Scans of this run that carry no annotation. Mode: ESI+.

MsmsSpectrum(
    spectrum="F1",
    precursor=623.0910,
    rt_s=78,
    data=[
    (269.9636,540),
    (287.9754,570),
    (289.9720,664),
    (291.9693,447),
    (329.9888,579),
    (331.9856,1098),
    (333.9824,442),
    (351.9941,919),
    (352.9798,419),
    (374.0014,528),
    (394.0099,2184),
    (396.0076,489),
    (414.0172,1505),
    (416.0141,1206),
    (456.0333,2268),
    (458.0296,680),
    (476.0395,2194),
    (478.0350,3858),
    (540.0577,9613),
    (541.0587,1078),
    (558.0701,3214),
    (559.0760,387),
    (623.0928,10000)
]
)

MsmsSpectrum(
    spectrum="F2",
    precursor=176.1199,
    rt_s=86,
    data=[
    (96.0497,558),
    (97.0835,817),
    (99.9419,550),
    (113.0811,10000),
    (114.0768,1459),
    (116.0835,641),
    (132.9549,583),
    (140.9765,1050),
    (143.9955,958),
    (156.9806,1733),
    (158.9942,975),
    (159.0931,2191),
    (164.9608,650)
]
)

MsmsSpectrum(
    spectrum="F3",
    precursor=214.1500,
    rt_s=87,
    data=[
    (98.0697,3064),
    (99.0710,561),
    (107.0731,431),
    (113.0452,895),
    (127.0974,7764),
    (128.0962,443),
    (155.0953,10000),
    (156.0972,636),
    (166.9585,516),
    (197.1227,1124),
    (214.1506,1633)
]
)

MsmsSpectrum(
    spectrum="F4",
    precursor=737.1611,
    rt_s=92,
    data=[
    (116.0799,2092),
    (540.0602,526),
    (622.0886,10000),
    (623.0897,1285)
]
)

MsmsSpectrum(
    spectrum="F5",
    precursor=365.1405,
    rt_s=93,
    data=[
    (101.0675,526),
    (106.0618,1080),
    (110.0844,734),
    (151.1024,561),
    (151.1319,602),
    (167.1161,706),
    (169.0786,782),
    (175.0686,547),
    (190.0800,630),
    (203.0721,1074),
    (217.1600,575),
    (218.0062,602),
    (219.9403,789),
    (247.9544,803),
    (253.0854,609),
    (300.1208,568),
    (338.9196,637),
    (345.1668,672),
    (365.1429,10000)
]
)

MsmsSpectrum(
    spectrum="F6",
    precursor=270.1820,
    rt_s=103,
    data=[
    (98.0683,645),
    (136.0723,437),
    (141.0779,467),
    (165.1170,1930),
    (183.1289,729),
    (210.1447,1293),
    (211.1285,10000),
    (212.1295,1155),
    (270.1809,1558)
]
)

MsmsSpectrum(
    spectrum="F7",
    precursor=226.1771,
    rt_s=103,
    data=[
    (99.1012,957),
    (112.0599,2708),
    (112.0879,1003),
    (124.0899,1111),
    (125.0830,10000),
    (130.9431,880),
    (141.0741,918),
    (141.1164,4390),
    (146.9681,864),
    (148.9525,1343),
    (154.0855,4521),
    (165.1531,995),
    (166.9613,3589),
    (167.1042,826),
    (169.1150,5176),
    (176.9508,1659),
    (180.0954,826),
    (181.1524,1566),
    (184.9762,4546),
    (194.9036,818),
    (194.9575,3250),
    (202.9846,2346),
    (204.9609,1134),
    (209.0065,864),
    (209.1471,9946),
    (210.1481,2561),
    (211.1675,3157),
    (212.9750,3572)
]
)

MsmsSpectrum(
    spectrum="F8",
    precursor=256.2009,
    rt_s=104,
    data=[
    (97.1096,735),
    (98.0689,2971),
    (99.0808,682),
    (114.0705,1087),
    (124.1257,1087),
    (125.0920,1240),
    (127.1012,1785),
    (142.1020,766),
    (152.1209,2281),
    (154.0906,728),
    (167.1331,1815),
    (169.1478,5312),
    (170.1499,988),
    (171.1296,712),
    (182.8783,728),
    (194.1475,2964),
    (195.1303,7085),
    (196.1341,1179),
    (196.1628,957),
    (197.1455,10000),
    (198.1468,2006),
    (202.9367,720),
    (203.9547,919),
    (221.0650,881),
    (241.9910,1118),
    (247.0854,728),
    (254.1830,2710),
    (256.1972,972)
]
)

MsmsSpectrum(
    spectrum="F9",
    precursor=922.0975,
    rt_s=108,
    data=[
    (347.1404,531),
    (502.8428,625),
    (545.1741,578),
    (602.4416,664),
    (622.0929,555),
    (624.8425,617),
    (678.1387,570),
    (734.5540,719),
    (739.1127,578),
    (740.4431,578),
    (748.1393,695),
    (784.8043,1008),
    (790.0701,523),
    (793.1004,734),
    (922.0939,10000)
]
)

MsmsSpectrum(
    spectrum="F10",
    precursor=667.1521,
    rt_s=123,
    data=[
    (337.1975,427),
    (478.0401,610),
    (479.4961,422),
    (540.0581,1099),
    (622.0903,10000),
    (623.0986,1387),
    (624.0820,511),
    (627.2709,417)
]
)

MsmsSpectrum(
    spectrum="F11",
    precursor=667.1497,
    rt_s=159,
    data=[
    (178.1820,446),
    (296.1952,425),
    (343.0479,409),
    (389.0262,479),
    (403.8930,494),
    (416.0140,404),
    (438.3709,595),
    (478.9628,712),
    (482.8678,436),
    (489.3596,436),
    (540.0486,1223),
    (541.0610,452),
    (558.0799,553),
    (618.7439,420),
    (622.0859,10000),
    (623.0989,2318),
    (624.0941,542)
]
)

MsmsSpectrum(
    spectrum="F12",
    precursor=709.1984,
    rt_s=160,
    data=[
    (602.0918,905),
    (622.0833,10000),
    (623.0891,1591),
    (706.0481,1359)
]
)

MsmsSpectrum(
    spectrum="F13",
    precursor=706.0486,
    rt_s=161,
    data=[
    (534.8152,421),
    (540.0574,472),
    (593.0341,449),
    (602.0851,2192),
    (622.0879,10000),
    (623.1160,555),
    (644.0817,2313),
    (686.0476,546),
    (706.0457,1115)
]
)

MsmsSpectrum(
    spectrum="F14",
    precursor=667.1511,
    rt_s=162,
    data=[
    (367.8998,585),
    (409.8206,518),
    (422.9270,429),
    (456.0306,669),
    (478.0486,585),
    (479.1789,407),
    (540.0638,1901),
    (558.0756,624),
    (622.0902,10000),
    (623.0928,2563)
]
)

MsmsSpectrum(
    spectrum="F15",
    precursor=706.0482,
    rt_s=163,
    data=[
    (126.0007,503),
    (349.7907,456),
    (372.9234,587),
    (483.9224,550),
    (517.0040,561),
    (540.0470,424),
    (558.0580,403),
    (602.0756,2595),
    (622.0915,10000),
    (623.0869,750),
    (644.0718,2656),
    (645.0748,403),
    (678.0532,498),
    (704.0544,655),
    (706.0540,3103)
]
)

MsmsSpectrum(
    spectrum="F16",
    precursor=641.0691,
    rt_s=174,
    data=[
    (347.1272,3743),
    (407.0897,5239),
    (434.9749,3796),
    (458.0147,5132),
    (592.0596,3904),
    (602.0822,10000)
]
)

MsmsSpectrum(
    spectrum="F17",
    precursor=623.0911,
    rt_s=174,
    data=[
    (269.9632,460),
    (287.9739,519),
    (289.9715,727),
    (290.9549,503),
    (291.9688,422),
    (309.9826,413),
    (311.9787,437),
    (329.9870,457),
    (331.9859,1360),
    (333.9806,394),
    (351.9938,835),
    (352.9780,382),
    (353.9911,599),
    (373.9990,405),
    (394.0080,2452),
    (396.0054,454),
    (414.0150,1305),
    (416.0107,1390),
    (456.0302,2160),
    (458.0276,715),
    (476.0398,2333),
    (478.0356,3929),
    (479.0366,386),
    (540.0588,8723),
    (541.0621,1220),
    (558.0702,3128),
    (559.0745,476),
    (623.0921,10000)
]
)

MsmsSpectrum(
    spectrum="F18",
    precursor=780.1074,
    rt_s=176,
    data=[
    (95.0221,955),
    (159.0232,10000),
    (160.0242,1459),
    (161.0284,1046),
    (297.1935,511),
    (319.0215,517),
    (333.0127,480),
    (333.1033,772),
    (353.9990,547),
    (371.9926,651),
    (481.4895,559),
    (489.9734,407),
    (496.9182,675),
    (512.8486,486),
    (575.3904,596),
    (644.0764,3606),
    (699.8058,493),
    (700.8105,462)
]
)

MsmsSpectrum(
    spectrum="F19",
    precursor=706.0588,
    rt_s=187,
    data=[
    (290.0328,499),
    (306.9355,411),
    (446.3288,406),
    (458.1389,449),
    (556.5035,532),
    (558.0748,449),
    (567.3500,515),
    (571.0503,444),
    (602.0898,1167),
    (603.0781,466),
    (604.1041,433),
    (622.0916,10000),
    (623.0889,828),
    (644.0802,893),
    (657.5231,477),
    (659.0422,548)
]
)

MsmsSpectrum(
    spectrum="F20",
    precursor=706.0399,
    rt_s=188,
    data=[
    (334.9558,430),
    (341.9397,466),
    (540.0473,911),
    (583.0795,481),
    (588.8818,410),
    (602.0883,1956),
    (603.0980,461),
    (622.0923,10000),
    (623.1035,916),
    (644.0700,870)
]
)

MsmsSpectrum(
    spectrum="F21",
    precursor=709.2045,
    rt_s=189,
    data=[
    (540.0602,637),
    (602.0887,518),
    (622.0926,10000),
    (623.0955,2428),
    (706.0526,1552)
]
)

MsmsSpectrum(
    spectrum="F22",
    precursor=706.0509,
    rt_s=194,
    data=[
    (540.0572,526),
    (602.0742,853),
    (622.0925,10000),
    (623.0890,1100),
    (644.0764,2266),
    (706.0431,1317)
]
)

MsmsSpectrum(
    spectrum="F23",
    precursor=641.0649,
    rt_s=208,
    data=[
    (366.0981,6748),
    (427.8976,5479),
    (454.4523,6509),
    (483.0057,7144),
    (546.1913,6826),
    (602.0889,10000)
]
)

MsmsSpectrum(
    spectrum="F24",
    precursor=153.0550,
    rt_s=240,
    data=[
    (98.0427,625),
    (108.0316,462),
    (110.0463,10000),
    (111.0582,754),
    (117.9459,659),
    (128.0584,482),
    (135.0504,564),
    (135.9596,611),
    (136.0283,1976),
    (136.9641,910),
    (137.9330,727),
    (153.0538,938)
]
)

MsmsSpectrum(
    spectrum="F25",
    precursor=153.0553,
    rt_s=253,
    data=[
    (95.0578,411),
    (100.9405,709),
    (110.0446,10000),
    (111.0466,403),
    (135.9539,721),
    (136.0262,2917),
    (137.0280,427),
    (153.0531,2433)
]
)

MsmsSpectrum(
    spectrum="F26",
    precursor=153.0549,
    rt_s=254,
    data=[
    (108.0321,1191),
    (110.0448,10000),
    (111.0486,574),
    (125.9749,530),
    (128.0608,413),
    (136.0267,3486),
    (153.0542,570)
]
)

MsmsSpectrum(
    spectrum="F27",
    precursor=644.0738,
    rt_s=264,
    data=[
    (247.9489,364),
    (255.1442,316),
    (293.8904,316),
    (328.0257,456),
    (357.1239,303),
    (388.9210,329),
    (438.8604,307),
    (439.0183,378),
    (469.3661,522),
    (486.8555,320),
    (489.2463,316),
    (494.7498,461),
    (526.2751,312),
    (552.7816,325),
    (561.7947,320),
    (602.0664,356),
    (612.1464,303),
    (620.0417,404),
    (635.3705,338),
    (644.0728,10000)
]
)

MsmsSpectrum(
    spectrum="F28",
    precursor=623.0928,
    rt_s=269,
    data=[
    (287.9734,517),
    (289.9711,807),
    (290.9570,500),
    (291.9684,404),
    (329.9892,433),
    (331.9830,1149),
    (333.9800,400),
    (351.9891,916),
    (373.9991,493),
    (392.0111,380),
    (394.0088,1958),
    (396.0025,418),
    (412.0189,370),
    (414.0159,1195),
    (416.0113,1208),
    (456.0309,1646),
    (458.0269,521),
    (476.0392,1819),
    (478.0342,3801),
    (479.0370,507),
    (540.0585,8992),
    (541.0609,1051),
    (558.0704,2780),
    (559.0706,372),
    (623.0948,10000)
]
)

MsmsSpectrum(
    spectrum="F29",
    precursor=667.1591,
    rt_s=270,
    data=[
    (270.0188,663),
    (299.0930,585),
    (365.9958,663),
    (394.0049,442),
    (431.0745,442),
    (469.1929,494),
    (478.0290,442),
    (486.8540,468),
    (526.9615,507),
    (528.5107,656),
    (540.0479,1027),
    (622.0930,10000),
    (622.8274,455),
    (623.0902,1189),
    (624.0807,539),
    (624.1376,546)
]
)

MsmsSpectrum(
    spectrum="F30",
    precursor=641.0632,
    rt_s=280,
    data=[
    (299.0925,3193),
    (330.1036,2856),
    (354.9058,3152),
    (459.2238,4749),
    (511.8450,2815),
    (531.0064,2898),
    (533.9333,3950),
    (602.0717,10000),
    (638.3511,3235)
]
)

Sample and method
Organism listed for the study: Colostethus panamansis
MS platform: maXis
Extract: ethyl acetate
Medium: R2A broth
Setting: dorsal skin
Dataset: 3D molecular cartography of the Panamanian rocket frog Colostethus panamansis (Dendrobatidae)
